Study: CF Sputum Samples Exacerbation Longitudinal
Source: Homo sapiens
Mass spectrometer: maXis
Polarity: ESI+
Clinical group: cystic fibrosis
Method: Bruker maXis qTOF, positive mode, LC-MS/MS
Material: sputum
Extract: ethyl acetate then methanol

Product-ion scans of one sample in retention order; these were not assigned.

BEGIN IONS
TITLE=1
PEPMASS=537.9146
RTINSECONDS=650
129.989 76
131.992 21
135.007 35
158.966 87
200.953 100
226.249 22
226.952 90
254.283 29
256.279 29
265.961 83
277.151 21
282.274 23
336.940 23
492.556 32
493.559 40
494.532 31
497.289 22
498.386 25
501.773 32
504.254 23
535.341 28
536.350 24
END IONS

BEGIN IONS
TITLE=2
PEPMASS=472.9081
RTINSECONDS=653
123.040 19
129.992 19
132.986 19
135.007 22
158.969 19
197.989 23
200.955 100
202.991 22
226.954 26
247.132 22
265.963 14
268.967 16
270.984 34
335.087 15
343.142 18
358.319 16
398.402 17
401.280 15
403.184 17
404.920 19
470.317 18
471.384 16
END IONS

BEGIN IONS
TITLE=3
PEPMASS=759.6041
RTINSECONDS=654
124.020 48
158.966 49
164.006 48
183.090 100
216.923 35
226.955 61
230.943 28
284.962 24
294.949 25
352.898 29
353.903 26
401.946 28
404.917 24
420.891 60
430.918 37
494.553 43
495.571 62
554.153 25
559.874 25
685.650 25
696.847 25
759.614 43
END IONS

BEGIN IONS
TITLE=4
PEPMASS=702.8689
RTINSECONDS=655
158.964 18
183.102 10
184.073 34
185.076 7
226.902 8
226.953 100
227.961 13
228.948 10
294.943 7
337.271 12
338.286 7
339.289 16
340.293 8
362.929 22
364.265 13
420.318 7
430.926 12
500.458 7
559.502 7
567.885 7
607.381 8
700.519 7
END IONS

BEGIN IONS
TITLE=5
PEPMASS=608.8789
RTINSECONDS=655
129.989 15
132.989 12
135.014 15
137.136 15
158.965 12
183.099 12
200.956 100
226.952 47
265.964 37
268.968 12
272.936 12
281.271 12
282.307 17
310.333 12
313.063 15
332.923 12
336.931 25
522.598 13
538.676 16
569.474 12
578.510 12
607.378 14
END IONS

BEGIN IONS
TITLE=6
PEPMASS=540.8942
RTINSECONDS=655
129.986 26
132.990 28
133.991 28
135.003 77
159.971 28
193.080 35
197.969 26
200.956 100
226.952 47
237.130 28
254.284 61
256.260 27
264.272 63
264.862 27
268.940 30
270.005 28
336.937 28
492.549 32
493.567 39
538.643 27
539.244 29
539.360 36
END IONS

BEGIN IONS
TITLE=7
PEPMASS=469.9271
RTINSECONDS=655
116.051 20
129.988 100
149.097 19
197.978 22
198.981 25
200.954 31
226.950 25
249.157 24
265.962 66
348.932 18
377.279 22
398.275 19
422.822 24
443.125 21
455.281 13
467.542 22
END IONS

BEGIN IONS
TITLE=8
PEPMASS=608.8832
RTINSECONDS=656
129.990 11
135.001 13
190.921 13
197.978 21
200.955 100
221.980 10
226.955 36
251.131 16
264.267 11
265.961 23
268.933 12
269.299 10
270.976 32
284.290 13
284.908 11
302.211 13
336.931 17
369.166 13
387.326 13
408.930 11
435.193 12
506.890 15
END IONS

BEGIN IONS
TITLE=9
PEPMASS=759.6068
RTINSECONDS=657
137.021 10
183.089 100
184.076 41
216.923 10
226.956 25
244.974 13
270.974 13
289.153 13
336.931 10
339.303 10
352.899 10
362.932 22
385.179 13
398.875 12
420.888 17
486.910 12
494.570 44
495.563 19
508.850 10
717.468 23
757.516 14
759.602 43
END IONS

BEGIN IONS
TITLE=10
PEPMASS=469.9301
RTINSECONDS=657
129.987 88
153.057 31
158.966 36
172.125 28
197.979 60
198.227 43
198.956 30
200.954 86
221.968 36
226.948 69
237.120 26
265.960 100
336.926 33
340.324 41
349.133 35
398.867 40
424.473 43
438.191 27
466.871 25
467.240 26
467.307 35
468.300 38
END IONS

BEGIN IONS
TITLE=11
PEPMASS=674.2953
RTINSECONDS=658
88.118 13
129.991 26
135.004 15
146.985 17
158.966 14
197.969 13
200.954 49
226.952 50
265.965 34
268.936 13
283.093 14
294.955 13
335.018 16
336.927 39
338.337 15
366.910 15
404.928 21
430.932 13
446.916 17
577.515 13
660.802 15
674.298 100
END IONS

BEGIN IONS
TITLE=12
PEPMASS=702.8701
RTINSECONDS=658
124.999 6
158.965 8
184.075 12
185.076 9
200.954 6
226.953 100
263.249 6
294.940 15
311.260 6
324.964 6
337.280 7
339.295 10
340.288 5
362.930 24
364.261 9
395.084 5
430.917 7
474.327 6
498.906 6
633.515 5
699.571 7
700.967 5
END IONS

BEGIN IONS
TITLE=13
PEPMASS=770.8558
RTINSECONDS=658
145.964 9
158.965 19
164.026 10
183.090 25
184.072 17
210.041 9
226.953 100
227.958 15
239.964 12
276.942 10
294.945 27
362.932 80
363.281 8
363.936 11
430.919 57
431.929 12
432.915 10
460.921 9
461.246 10
500.004 10
708.538 9
709.511 10
END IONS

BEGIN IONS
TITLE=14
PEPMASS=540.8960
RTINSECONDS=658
111.116 6
129.987 7
135.003 15
135.119 6
150.134 6
158.965 16
200.956 41
218.965 7
236.242 7
252.271 17
256.268 13
257.280 6
264.271 100
265.273 24
265.964 12
270.979 12
271.938 6
282.282 35
282.316 9
283.290 6
381.213 7
492.551 8
END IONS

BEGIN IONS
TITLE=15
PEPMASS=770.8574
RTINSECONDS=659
158.967 9
182.021 8
183.091 7
183.121 8
184.074 42
185.073 7
226.953 100
227.958 12
243.035 8
294.942 7
336.937 10
362.930 54
396.938 8
430.918 20
432.904 9
494.572 11
495.570 8
560.502 12
563.550 7
633.536 8
708.516 7
767.808 7
END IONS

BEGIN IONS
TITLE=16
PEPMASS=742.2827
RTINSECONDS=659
123.042 39
135.001 43
158.966 24
165.091 25
181.064 37
183.103 28
184.078 40
200.957 82
226.950 72
262.955 25
294.940 24
319.231 23
336.930 100
361.168 30
362.277 31
404.914 43
430.910 23
433.231 28
472.902 43
598.555 29
739.691 43
740.528 24
END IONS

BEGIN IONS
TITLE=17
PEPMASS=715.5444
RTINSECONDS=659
158.969 33
193.138 42
200.954 36
226.953 58
242.917 38
270.983 40
311.010 33
311.948 59
378.913 75
397.065 39
406.973 43
414.868 39
443.905 51
443.934 39
524.379 36
560.500 65
602.864 38
647.566 100
648.568 61
649.458 35
649.570 50
674.282 71
END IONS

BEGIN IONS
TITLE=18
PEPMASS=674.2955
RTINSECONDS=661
135.000 36
136.112 27
151.131 30
184.073 24
197.978 49
200.955 100
226.954 48
264.934 29
265.964 69
266.977 35
294.938 24
302.145 30
333.967 28
336.925 71
338.938 24
362.927 30
382.239 27
404.916 26
404.948 25
404.976 27
472.902 26
535.005 26
END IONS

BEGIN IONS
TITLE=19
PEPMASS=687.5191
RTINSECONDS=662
150.125 12
158.970 10
184.070 10
200.952 14
226.953 19
270.983 12
288.919 11
300.974 19
301.212 13
327.242 11
329.258 10
362.922 12
386.226 12
437.875 11
558.458 11
601.842 12
619.529 100
620.532 53
621.531 15
685.321 12
685.442 56
685.728 12
END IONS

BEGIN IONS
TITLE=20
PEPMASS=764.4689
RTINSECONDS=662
129.990 16
158.965 45
164.005 25
175.036 14
183.084 15
184.073 27
185.089 15
217.945 17
226.953 100
272.043 14
353.988 15
434.881 27
493.484 19
494.572 32
495.574 32
528.997 17
561.509 16
638.484 16
653.898 16
697.551 19
707.494 20
707.529 17
END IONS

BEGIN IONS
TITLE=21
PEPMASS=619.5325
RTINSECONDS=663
158.966 24
195.090 10
226.952 19
230.919 8
239.979 10
271.108 9
282.975 14
298.920 9
307.252 11
347.221 8
348.304 10
350.988 9
368.914 11
434.875 9
447.350 8
489.319 9
492.584 10
493.060 8
532.899 9
558.514 12
617.191 11
619.531 100
END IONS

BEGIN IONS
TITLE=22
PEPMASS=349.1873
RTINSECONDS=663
182.040 12
209.090 16
230.064 14
236.199 15
291.160 12
305.333 14
335.160 5
347.210 17
349.189 100
END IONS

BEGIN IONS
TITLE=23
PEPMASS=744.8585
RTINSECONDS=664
111.076 25
135.004 42
146.981 24
183.086 32
184.076 42
185.079 31
200.951 98
202.957 29
226.949 100
265.964 68
268.962 25
270.980 25
336.931 53
404.915 38
406.913 28
408.202 27
430.908 23
447.901 25
472.904 27
585.534 23
677.497 27
683.504 26
END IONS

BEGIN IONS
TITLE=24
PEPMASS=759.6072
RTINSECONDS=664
150.130 17
181.088 17
183.091 100
184.072 41
184.090 29
216.923 37
216.942 15
226.953 98
231.055 17
265.963 25
286.951 16
340.291 17
349.226 19
352.901 26
354.992 18
494.574 32
495.575 31
619.531 21
620.540 30
621.537 18
717.474 17
759.607 32
END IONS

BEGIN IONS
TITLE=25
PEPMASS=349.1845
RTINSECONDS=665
129.985 25
158.966 22
163.072 29
177.090 16
226.246 15
349.185 100
END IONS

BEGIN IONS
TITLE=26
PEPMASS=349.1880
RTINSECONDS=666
331.160 2
347.250 11
349.189 100
END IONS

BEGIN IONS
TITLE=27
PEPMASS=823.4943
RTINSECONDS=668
158.968 40
160.972 16
184.072 20
216.923 21
226.952 100
241.087 17
270.983 20
294.937 28
330.896 18
365.162 21
468.248 19
469.920 17
494.572 36
502.890 26
506.944 17
557.311 18
619.531 27
647.552 18
724.557 16
756.503 20
759.067 17
805.858 19
END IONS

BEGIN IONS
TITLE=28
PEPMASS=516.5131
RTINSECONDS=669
107.967 49
111.042 44
121.068 55
135.104 57
140.961 42
158.964 100
174.023 52
175.033 51
177.013 49
193.086 51
201.084 50
226.950 42
291.167 44
298.913 44
310.838 64
352.227 53
387.271 48
389.228 41
420.865 48
513.399 57
514.328 56
516.520 93
END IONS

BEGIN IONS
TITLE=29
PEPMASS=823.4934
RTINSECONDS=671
158.965 13
164.141 14
175.057 10
195.071 9
213.953 11
226.952 100
378.335 13
430.931 12
447.927 13
469.269 9
472.919 10
494.577 9
549.245 10
566.903 11
617.928 11
619.536 15
619.616 10
620.549 11
648.824 12
731.775 9
747.373 11
758.267 10
END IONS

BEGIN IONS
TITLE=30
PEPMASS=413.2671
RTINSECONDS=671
150.129 100
222.912 24
245.065 31
257.047 25
284.290 23
286.314 11
336.801 4
343.139 18
344.135 31
371.167 38
371.276 13
384.257 22
401.846 27
END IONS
